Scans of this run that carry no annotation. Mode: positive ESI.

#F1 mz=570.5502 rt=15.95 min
121.0520;8
123.0692;7
135.0970;7
137.0327;7
149.1302;7
150.1334;4
153.0209;4
158.1484;5
163.0390;5
172.1946;4
207.0599;7
225.1425;54
226.1707;24
254.2452;26
255.3122;11
272.2573;100
273.2215;60
328.2720;17
329.3195;7
496.4875;6
497.5362;12
553.3973;13

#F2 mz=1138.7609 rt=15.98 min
563.2201;25
619.2848;30
675.3754;45
727.8336;21
729.2045;78
731.4260;64
782.7841;3
784.9261;100
785.9504;3
786.9164;4
787.5381;12
839.2445;6
840.6191;41
841.4605;31
843.5882;11
896.2092;10
897.3047;23
899.5240;2
952.3505;2
953.3764;4

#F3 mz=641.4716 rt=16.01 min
227.2314;7
365.2628;6
385.3304;13
405.4842;6
431.1477;8
497.3239;7
511.0344;7
517.4869;27
553.6117;6
554.7820;9
565.3696;9
580.4833;7
581.5330;6
582.6892;7
583.4207;23
597.4482;20
598.4501;9
604.4940;6
606.6104;6
622.4163;35
623.4490;100
624.4232;29

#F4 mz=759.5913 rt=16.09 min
184.0552;3
399.3548;38
503.3013;4
572.5671;7
573.6180;5
574.6226;8
605.6968;4
616.7673;3
618.5702;35
636.6947;4
644.6874;3
659.5565;3
675.3834;4
683.5387;5
700.2678;11
701.4657;100
713.4970;3
715.2988;5
716.4464;39
723.7440;4
741.4830;34
742.5819;6

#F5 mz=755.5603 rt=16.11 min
95.0862;4
109.1021;4
125.0001;2
184.0743;100
185.0784;14
225.2225;6
272.2985;5
299.2616;3
312.2556;2
346.3347;3
359.3316;4
570.5508;62
755.5661;6

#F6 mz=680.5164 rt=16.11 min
184.0745;100
185.0781;26
186.0790;13

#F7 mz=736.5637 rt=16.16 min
104.1074;33
173.0063;5
184.0743;100
199.1709;5
200.1753;6
205.8957;5
225.0258;5
257.7937;5
264.8898;5
283.2663;11
311.2629;13
331.0748;8
356.3521;6
397.1504;6
479.4355;6
492.3246;6
527.5531;5
541.3796;5
571.7410;6
591.0950;5
595.4817;16
654.7930;5

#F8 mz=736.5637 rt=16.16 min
184.0284;5
283.2856;2
311.2086;3
339.3399;2
340.2864;6
341.3267;3
450.2489;3
551.7402;2
595.4265;100
612.5392;3
675.7498;3
676.7634;3
677.4653;4
678.4863;16
690.2382;4
704.4649;2
717.6008;2
718.4962;39
719.4276;9

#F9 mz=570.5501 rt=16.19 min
123.1518;5
125.0952;3
135.1219;8
137.1112;6
149.0949;8
151.1874;4
153.1844;3
225.2212;45
272.3284;100
328.3640;13
496.7066;11
514.5493;3

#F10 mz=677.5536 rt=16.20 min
99.9969;3
101.0068;2
126.8657;3
126.9436;2
133.1283;3
138.9023;2
163.1007;3
168.1845;3
174.8373;3
184.0745;100
185.0780;33
186.0790;11
366.0643;3
367.3699;3
398.3980;3
401.9230;3
418.4138;3
464.1136;3
596.7895;3

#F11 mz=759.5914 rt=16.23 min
184.1043;5
185.2279;6
281.1037;7
399.4783;8
411.3331;6
447.4193;7
503.2892;8
521.2610;6
574.9168;19
589.4629;6
618.5603;17
627.3881;11
643.7180;5
661.5314;5
699.7908;17
700.5798;33
701.5905;100
715.7068;15
716.4711;5
724.5397;14
741.6740;64
742.5347;12

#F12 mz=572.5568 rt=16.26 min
121.1358;6
123.1223;8
135.0619;12
136.1404;7
149.1229;6
150.1671;5
151.0658;4
158.1774;5
225.1932;40
226.1967;39
227.2775;10
254.2508;21
255.3022;20
272.3079;80
273.3028;100
274.3028;30
328.3972;6
329.3923;13
330.3150;5
497.5786;10
498.5677;12
572.5590;19

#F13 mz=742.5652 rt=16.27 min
184.0549;100
446.3542;6
535.5891;13
570.6599;26
596.6031;7
606.5529;8
617.5347;8
618.5090;58
637.4720;5
641.5850;11
655.1709;12
672.7125;6
683.4462;24
684.5654;19
685.5725;6
686.8765;9
696.7310;7
697.6439;7
707.6554;10
723.5703;7
724.6937;52
725.6656;18

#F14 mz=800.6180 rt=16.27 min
130.0887;4
146.9828;51
155.1372;4
184.0749;30
200.8501;4
217.9991;4
307.7734;4
323.9995;4
324.0570;6
459.2508;6
460.2534;11
461.2581;12
513.2395;7
546.2043;4
571.1805;4
595.4739;23
617.4565;100
675.0413;4
712.4928;8
713.4962;37
731.2862;5
741.4524;16

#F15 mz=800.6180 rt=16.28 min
459.3826;3
460.3232;8
461.2704;6
617.4501;12
646.5101;2
712.5111;7
713.5015;10
741.4100;100
781.4797;3
782.4809;7

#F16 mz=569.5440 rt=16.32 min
121.0056;8
123.0350;6
135.0553;17
137.0990;4
149.1693;8
151.1318;4
153.1621;3
157.1873;5
171.1926;5
177.1396;3
207.2519;6
225.1996;54
253.2633;30
254.1827;3
271.2519;100
272.2751;11
309.3712;3
327.3697;18
495.4851;17
513.5671;3
550.5353;3
551.5220;7

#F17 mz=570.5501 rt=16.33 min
121.1361;7
123.1138;6
125.0898;4
135.0128;14
136.0977;5
137.1040;7
144.1747;3
149.1647;9
150.1716;4
151.0800;5
153.1295;4
158.0760;5
172.1767;4
207.1484;4
225.1572;51
226.1844;20
254.2992;21
272.2728;100
273.2890;53
328.3922;12
496.5367;10
497.5409;9

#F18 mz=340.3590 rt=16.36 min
82.0963;16
84.0324;40
95.0920;30
109.1162;23
111.1250;26
121.1386;53
122.1646;36
124.1010;15
136.1652;19
149.1212;20
159.2095;16
181.1359;15
248.2528;85
256.3127;18
265.2776;69
266.2478;100
280.2292;24
284.2422;25
304.2182;24
321.3043;25
322.2845;65
323.2237;26

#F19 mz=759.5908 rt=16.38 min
341.3763;21
433.3112;40
479.4568;16
503.3827;15
574.5838;14
618.4617;21
645.4960;13
647.3616;13
658.5200;18
661.5082;12
673.5544;12
677.5897;13
699.5282;18
700.5441;43
701.4711;95
713.7017;17
714.8825;18
715.6161;16
716.5251;40
741.5028;89
742.5871;15
759.5904;100

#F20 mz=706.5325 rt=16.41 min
184.0745;100
185.0781;27
186.0789;12

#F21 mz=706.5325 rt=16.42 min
184.0326;100
185.0372;33
186.0404;14

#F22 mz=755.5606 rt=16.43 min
125.0007;2
184.0742;100
185.0776;14
225.2238;2
570.5494;25

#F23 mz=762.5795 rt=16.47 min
94.0513;4
100.9469;5
135.0677;5
139.0947;6
154.1917;5
169.1801;4
176.9763;4
184.0744;100
251.1774;6
293.9885;6
372.1136;5
372.8502;5
414.4448;5
484.7354;5
528.3286;6
580.0546;5
642.1961;6
666.8817;6
675.7772;5
732.7779;5
752.0495;5

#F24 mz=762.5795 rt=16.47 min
184.0882;22
346.2313;4
450.2716;6
452.3927;5
476.3942;6
522.4454;7
550.2728;27
551.2255;6
563.5607;4
577.5943;15
579.6839;5
621.5436;100
648.0999;4
660.6907;4
662.3721;5
690.7859;6
702.5034;5
704.5367;51
716.6235;7
743.7566;8
744.6318;30
745.5110;10

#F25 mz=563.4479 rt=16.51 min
123.1396;10
135.1508;7
223.1523;7
233.1888;9
239.1837;9
307.3577;10
327.3790;20
341.3952;18
353.3345;7
359.3221;9
381.4177;11
457.3389;7
475.4359;12
479.4490;8
491.6534;7
503.4059;11
505.6947;23
507.4269;10
519.6202;7
533.5707;7
545.5696;100
546.8593;8

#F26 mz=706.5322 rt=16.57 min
184.0744;100
185.0780;27
186.0788;13

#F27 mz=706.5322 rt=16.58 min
183.9936;100
185.0075;31
186.0086;15
688.6517;2

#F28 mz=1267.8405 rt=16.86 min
286.9958;22
423.2609;28
491.2234;17
713.3511;25
723.5243;20
875.6975;17
899.4016;15
931.9297;45
966.3519;35
1040.9420;80
1041.8188;55
1096.4575;22
1097.6898;95
1139.9481;19
1153.5249;55
1179.9740;25
1181.9695;40
1188.1755;58
1202.0238;14
1211.4672;15
1249.0303;39
1250.0364;100

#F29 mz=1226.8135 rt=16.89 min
875.4616;5
931.6306;6
985.4434;7
1041.3990;41
1096.2443;8
1097.4760;91
1098.2583;3
1151.8737;5
1152.9277;40
1153.6215;100
1154.5746;3

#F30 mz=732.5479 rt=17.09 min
184.0445;100
185.0188;28
186.0205;12
714.5776;3

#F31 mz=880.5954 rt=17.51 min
112.0403;4
132.9214;5
165.9301;4
184.0750;34
185.8561;5
198.8943;9
219.9166;6
229.9739;5
240.1755;5
244.9704;6
287.6886;5
348.2040;5
453.2142;5
509.2040;15
568.3339;6
636.4141;5
740.6259;5
781.1656;5
793.4811;100
825.9003;5

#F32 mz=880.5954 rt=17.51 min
286.9568;3
596.2997;4
597.4420;3
624.2805;3
697.6005;3
793.5025;100
794.5712;4
820.5291;8
821.5480;14
822.5474;6
836.6721;2
844.7358;2
862.7184;15

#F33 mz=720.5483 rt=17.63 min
184.0744;100
184.0948;2
185.0780;26
186.0788;11
720.5459;6

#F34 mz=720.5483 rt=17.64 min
184.0102;100
184.9794;28
185.9800;13
596.4778;3
702.6174;3

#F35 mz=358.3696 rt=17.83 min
93.0375;2
122.1035;3
136.9026;4
145.1339;6
157.0625;3
200.1119;2
210.1780;6
248.2924;8
260.1823;4
261.1877;7
268.3069;25
283.1749;3
284.2727;10
301.2606;4
312.2409;2
314.2745;11
316.3334;4
330.1615;3
338.3685;2
339.2449;48
340.3420;100
341.3748;9

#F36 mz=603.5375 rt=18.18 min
93.0707;8
95.0861;72
97.0654;10
97.1019;29
107.0862;12
109.1018;43
111.1176;14
119.0859;8
121.1018;19
123.1176;25
133.1021;10
135.1177;16
137.1332;12
149.1333;9
163.1485;9
245.2276;10
263.2392;7
265.2543;14
267.2697;8
341.3072;81
395.3171;8
603.5419;100

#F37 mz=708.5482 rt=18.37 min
184.0745;100
185.0780;27
186.0788;12

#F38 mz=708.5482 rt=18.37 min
184.0422;100
185.0534;32
186.0716;13

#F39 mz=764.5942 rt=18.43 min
93.0707;3
95.0861;5
104.1076;22
109.1019;2
121.1023;3
131.0863;3
133.1026;3
184.0743;100
337.2764;3
339.2907;11
595.2249;2
623.5082;27
746.5527;3

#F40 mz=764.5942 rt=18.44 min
184.1168;4
339.4196;2
579.5665;4
623.4686;100
705.9700;3
706.6081;24
734.7747;2
746.6577;15

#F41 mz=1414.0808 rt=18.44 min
706.5294;62
707.5371;100
708.5142;57
720.5170;9
721.5377;14
722.5118;8
889.4882;2
890.5497;6
891.5518;4
1354.9768;7

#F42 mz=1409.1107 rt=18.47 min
685.5880;3
702.6945;3
703.5746;57
704.5995;2
706.4797;76
717.5445;3
720.5592;8
886.5182;2
887.7424;2
889.4619;100

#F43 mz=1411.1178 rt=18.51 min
702.7731;4
703.6373;34
704.6183;54
705.6794;38
706.6117;45
707.5878;73
708.5780;45
717.8495;3
718.7267;4
719.7919;4
720.6422;6
721.6906;6
810.7429;3
887.6014;5
888.7561;5
889.6937;36
890.6274;100
891.6259;63

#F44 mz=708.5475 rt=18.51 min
184.0746;100
185.0781;28
186.0789;13

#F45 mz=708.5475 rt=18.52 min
184.0730;100
185.0754;32
186.0745;12

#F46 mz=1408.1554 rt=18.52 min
367.1782;2
686.5187;4
703.5631;80
704.5659;100
705.5316;55
717.7072;3
718.4953;4
719.4700;2
885.9136;10
886.7019;40
887.6294;71
888.6322;60

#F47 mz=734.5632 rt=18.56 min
184.0519;100
185.0428;30
186.0572;14

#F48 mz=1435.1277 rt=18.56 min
685.7151;3
703.5881;67
717.6860;3
729.5623;3
731.2520;2
732.5879;92
746.6171;11
856.7034;2
914.1300;4
915.0498;20
915.6663;100
916.3032;3

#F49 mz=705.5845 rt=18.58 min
184.0744;100
184.0949;2
185.0780;31
186.0789;12

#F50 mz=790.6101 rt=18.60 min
184.0253;33
262.2708;5
524.3215;6
591.5752;4
603.6462;3
604.9592;5
605.6589;11
610.5702;11
649.5013;100
731.4987;4
732.6478;38
747.5118;4
772.7449;4
773.6108;3

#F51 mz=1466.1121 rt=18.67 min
732.5630;65
733.5770;100
734.5519;58
746.5784;10
747.5781;14
748.5572;8
915.6890;3
916.6410;6
917.6012;5
1407.0667;7

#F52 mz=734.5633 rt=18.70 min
184.0195;100
185.0439;29
186.0434;12

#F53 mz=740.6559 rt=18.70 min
184.0539;3
184.0744;100
185.0779;25
186.0788;10

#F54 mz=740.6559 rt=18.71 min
184.0357;100
185.0300;26
186.0066;11
599.6293;7
722.6482;22

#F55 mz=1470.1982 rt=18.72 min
720.6817;3
731.9552;7
732.6006;81
733.6442;3
738.5735;69
746.5833;10
752.5969;3
914.5365;11
915.6190;100
916.7269;2
921.6332;2

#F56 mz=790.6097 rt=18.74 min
184.0406;67
524.4652;8
605.7274;9
649.6080;32
732.4996;100

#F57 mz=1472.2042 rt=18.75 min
721.7445;3
731.9611;4
732.6212;45
733.5857;83
734.6609;43
737.9797;4
738.7499;38
739.6946;61
740.6411;39
746.5760;6
747.6049;8
748.6861;6
752.7039;3
753.6886;3
836.6735;2
915.5844;50
916.6602;100
917.6516;63
1413.0902;3

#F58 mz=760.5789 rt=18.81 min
146.9827;4
184.0745;100
185.0780;24
186.0788;9
577.5663;27
701.5593;10

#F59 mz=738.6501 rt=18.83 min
184.0760;100
185.1127;16
721.6192;15

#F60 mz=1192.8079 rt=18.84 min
259.2087;18
785.5071;17
787.5480;13
801.5319;11
841.5611;28
895.3726;20
897.6810;39
899.6386;23
951.4419;22
989.6013;50
1006.1949;33
1007.4583;100
1045.6847;64
1062.1788;20
1063.0797;52
1063.7008;48
1101.8073;37
1117.2349;17
1118.2839;39
1119.0547;49
1119.6890;49
1157.8391;23

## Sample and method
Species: Homo sapiens
Mass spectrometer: LTQ Orbitrap Velos
Preparation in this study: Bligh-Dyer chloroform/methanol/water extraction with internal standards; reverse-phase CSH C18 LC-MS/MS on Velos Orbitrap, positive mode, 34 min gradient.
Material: cells
Strain: HEK293T
Treatment: viral protein NSP9 plasmid
Time: 48 h
Dataset: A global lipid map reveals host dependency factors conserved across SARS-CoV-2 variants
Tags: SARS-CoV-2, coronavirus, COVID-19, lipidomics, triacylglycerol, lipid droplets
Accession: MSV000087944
